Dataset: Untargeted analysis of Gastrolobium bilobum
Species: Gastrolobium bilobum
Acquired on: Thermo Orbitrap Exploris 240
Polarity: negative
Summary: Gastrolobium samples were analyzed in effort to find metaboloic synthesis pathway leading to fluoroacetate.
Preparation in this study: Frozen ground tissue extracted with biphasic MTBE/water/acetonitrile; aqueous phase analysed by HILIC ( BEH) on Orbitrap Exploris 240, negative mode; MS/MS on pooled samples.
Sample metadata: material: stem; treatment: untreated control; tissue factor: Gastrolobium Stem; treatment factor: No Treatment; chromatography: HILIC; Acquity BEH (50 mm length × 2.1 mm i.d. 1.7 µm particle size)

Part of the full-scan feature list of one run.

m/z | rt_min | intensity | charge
178.940 | 2.29 | 1.0e5 | -
608.836 | 2.29 | 9.0e4 | -
706.813 | 2.29 | 7.1e4 | -
755.801 | 2.29 | 4.6e4 | -
243.864 | 2.29 | 7.5e4 | -
68.002 | 2.29 | 1.4e5 | -
293.928 | 2.29 | 7.0e4 | -
335.875 | 2.30 | 2.9e5 | -
155.874 | 2.30 | 8.8e4 | -
186.965 | 2.30 | 4.5e4 | -
234.762 | 2.30 | 1.5e5 | -
193.908 | 2.30 | 5.9e4 | -
200.986 | 2.30 | 1.1e5 | -
230.766 | 2.30 | 1.0e5 | -
238.898 | 2.30 | 1.6e5 | -
460.947 | 2.30 | 1.3e5 | -
227.057 | 2.30 | 8.8e4 | -
182.978 | 2.30 | 8.6e4 | -
564.778 | 2.30 | 8.6e4 | -
291.037 | 2.30 | 7.1e4 | -
684.785 | 2.30 | 4.9e4 | -
260.959 | 2.31 | 5.6e5 | -
289.869 | 2.31 | 1.7e5 | -
348.843 | 2.31 | 7.6e4 | -
263.017 | 2.31 | 7.5e4 | -
235.903 | 2.31 | 6.1e4 | -
207.015 | 2.31 | 5.4e4 | -
444.820 | 2.31 | 2.0e5 | -
283.903 | 2.31 | 1.3e5 | -
182.998 | 2.31 | 1.3e5 | -
68.996 | 2.31 | 1.1e5 | -
446.820 | 2.31 | 1.1e5 | -
102.949 | 2.31 | 4.8e4 | -
434.864 | 2.31 | 1.1e5 | -
121.039 | 2.31 | 4.8e4 | -
138.860 | 2.31 | 1.3e5 | -
182.978 | 2.31 | 1.1e5 | -
466.801 | 2.31 | 7.9e4 | -
254.913 | 2.31 | 7.0e4 | -
141.936 | 2.31 | 4.9e4 | -
331.984 | 2.32 | 3.5e5 | 1
317.010 | 2.32 | 2.2e5 | -
196.976 | 2.32 | 1.5e5 | -
173.009 | 2.32 | 7.0e4 | -
159.965 | 2.32 | 1.8e5 | -
346.843 | 2.32 | 1.3e5 | -
227.937 | 2.32 | 1.1e5 | -
115.004 | 2.32 | 8.2e4 | -
175.942 | 2.32 | 7.5e4 | -
360.881 | 2.32 | 7.0e4 | -
368.825 | 2.32 | 6.6e4 | -
388.876 | 2.32 | 5.2e4 | -
198.918 | 2.32 | 4.7e4 | -
233.930 | 2.32 | 4.5e5 | -
390.871 | 2.32 | 3.3e5 | 1
294.871 | 2.32 | 1.4e5 | -
273.942 | 2.32 | 1.2e5 | -
203.937 | 2.32 | 6.0e4 | -
456.846 | 2.32 | 5.3e4 | -
165.040 | 2.32 | 1.7e5 | -
325.078 | 2.32 | 1.6e5 | -
249.942 | 2.32 | 1.3e5 | -
336.887 | 2.32 | 1.3e5 | -
147.030 | 2.32 | 1.2e5 | -
185.947 | 2.32 | 1.1e5 | -
305.885 | 2.32 | 7.8e4 | -
157.931 | 2.32 | 7.3e4 | -
129.019 | 2.32 | 6.1e4 | -
299.919 | 2.33 | 1.1e5 | -
116.929 | 2.33 | 4.5e4 | -
362.875 | 2.33 | 5.0e5 | 1
195.051 | 2.33 | 4.6e5 | 1
188.942 | 2.33 | 1.9e5 | -
248.922 | 2.33 | 1.1e5 | -
186.934 | 2.33 | 9.8e4 | -
408.881 | 2.33 | 6.3e4 | -
135.019 | 2.33 | 5.9e4 | -
255.055 | 2.33 | 5.8e4 | -
189.940 | 2.33 | 5.2e4 | -
305.049 | 2.33 | 2.8e5 | -
355.046 | 2.33 | 1.3e5 | -
126.905 | 2.33 | 1.0e5 | -
246.988 | 2.33 | 8.4e4 | -
209.067 | 2.33 | 5.1e4 | -
111.009 | 2.33 | 4.8e4 | -
220.962 | 2.33 | 7.8e4 | -
143.952 | 2.33 | 7.5e4 | -
118.993 | 2.34 | 2.2e5 | -
316.853 | 2.34 | 9.3e4 | -
284.916 | 2.34 | 9.0e4 | -
383.120 | 2.34 | 2.8e5 | -
218.965 | 2.34 | 2.0e5 | -
79.018 | 2.34 | 5.1e4 | -
242.900 | 2.34 | 5.1e4 | -
318.854 | 2.34 | 5.2e4 | -
173.104 | 2.35 | 1.7e5 | -
288.955 | 2.35 | 7.8e4 | -
264.882 | 2.35 | 7.7e4 | -
334.870 | 2.35 | 4.5e4 | -
232.944 | 2.35 | 5.2e4 | -
